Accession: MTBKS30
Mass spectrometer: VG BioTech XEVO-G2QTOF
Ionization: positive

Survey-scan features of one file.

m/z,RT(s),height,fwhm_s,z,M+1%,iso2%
280.139,121,6.0e2,1,-,-,-
175.086,121,5.4e2,3,-,-,-
123.045,121,4.1e2,1,-,-,-
212.101,121,1.1e3,3,-,-,-
544.239,121,6.8e2,1,-,-,-
309.202,121,8.7e2,2,-,-,-
248.112,121,7.5e2,3,-,-,-
176.091,121,5.0e2,3,-,-,-
427.170,121,4.8e2,1,-,-,-
129.138,121,4.2e2,5,-,-,-
250.126,121,7.0e2,1,-,-,-
214.091,121,4.6e2,2,-,-,-
265.117,121,4.8e2,0,-,-,-
203.082,122,8.8e2,4,-,-,-
221.092,122,7.6e2,3,-,-,-
286.090,122,6.5e2,2,-,-,-
265.134,122,5.9e2,1,-,-,-
286.093,122,7.8e2,2,1,21,-
280.143,122,5.3e2,3,-,-,-
142.086,122,3.8e2,2,-,-,-
297.143,123,6.6e2,1,-,-,-
248.111,123,5.2e2,3,-,-,-
153.079,123,5.0e2,2,-,-,-
240.609,123,4.3e2,1,-,-,-
353.129,123,4.1e2,1,-,-,-
376.139,123,3.9e2,1,-,-,-
209.092,124,1.1e3,3,1,19,-
371.145,124,8.7e2,3,-,-,-
619.208,124,7.7e2,2,-,-,-
281.114,124,3.8e2,1,-,-,-
292.602,124,5.8e2,1,2,42,-
153.082,124,5.0e2,1,-,-,-
432.220,124,3.9e2,1,-,-,-
309.197,124,5.5e2,2,-,-,-
633.224,124,4.1e2,3,-,-,-
141.959,124,5.0e2,1,-,-,-
432.216,124,4.6e2,1,-,-,-
248.116,124,4.4e2,3,-,-,-
206.104,124,3.8e2,1,-,-,-
190.072,124,4.4e2,1,-,-,-
190.068,125,5.0e2,2,-,-,-
462.232,125,3.9e2,2,-,-,-
150.054,125,7.0e2,2,-,-,-
130.966,125,6.4e2,4,-,-,-
650.235,125,5.2e2,1,-,-,-
606.236,125,7.0e2,3,-,-,-
265.117,125,6.1e2,3,-,-,-
158.003,125,5.2e2,5,-,-,-
203.601,125,5.0e2,4,-,-,-
425.160,125,4.5e2,1,-,-,-
128.948,125,4.1e2,3,-,-,-
619.220,125,3.9e2,2,-,-,-
650.225,125,3.9e2,2,1,27,-
422.198,125,6.2e2,1,-,-,-
209.092,125,4.2e2,2,-,-,-
462.241,125,4.0e2,3,-,-,-
265.133,125,5.6e2,2,-,-,-
357.234,127,4.6e2,2,-,-,-
141.957,127,4.5e2,3,-,-,-
265.120,127,5.5e2,1,-,-,-
413.192,127,4.6e2,2,-,-,-
309.196,127,3.8e2,1,-,-,-
280.138,127,5.1e2,3,-,-,-
552.170,127,3.9e2,0,-,-,-
240.609,127,5.9e2,0,2,22,-
275.160,127,4.3e2,1,-,-,-
633.231,127,4.2e2,4,-,-,-
406.200,127,4.0e2,2,-,-,-
606.241,128,6.9e2,3,-,-,-
251.130,128,6.1e2,3,-,-,-
619.211,128,4.2e2,1,-,-,-
297.141,128,6.0e2,1,-,-,-
279.133,128,6.2e2,5,-,-,-
282.115,128,7.6e2,2,-,-,-
342.136,128,4.8e2,2,-,-,-
297.145,128,9.3e2,1,-,-,-
157.999,128,4.3e2,1,-,-,-
606.253,128,4.2e2,1,-,-,-
606.235,129,6.3e2,3,-,-,-
633.240,129,4.0e2,1,-,-,-
202.952,129,5.3e2,2,-,-,-
619.217,129,4.4e2,2,-,-,-
182.117,129,4.7e2,4,-,-,-
355.105,130,4.3e2,2,-,-,-
489.208,130,9.3e2,3,-,-,-
635.239,130,5.3e2,1,-,-,-
425.161,130,7.6e2,5,2,50,-
355.099,130,5.1e2,1,-,-,-
240.609,130,6.9e2,3,-,-,-
249.622,130,4.3e2,1,-,-,-
265.137,130,4.3e2,1,-,-,-
304.166,131,4.9e2,3,1,34,-
280.642,131,4.8e2,1,-,-,-
414.198,131,4.3e2,1,-,-,-
341.136,131,4.1e2,1,-,-,-
292.603,131,6.9e2,2,-,-,-
406.196,131,8.0e2,1,-,-,-
249.626,131,5.0e2,1,1,26,-
139.039,131,4.8e2,2,-,-,-
497.236,131,4.2e2,1,-,-,-
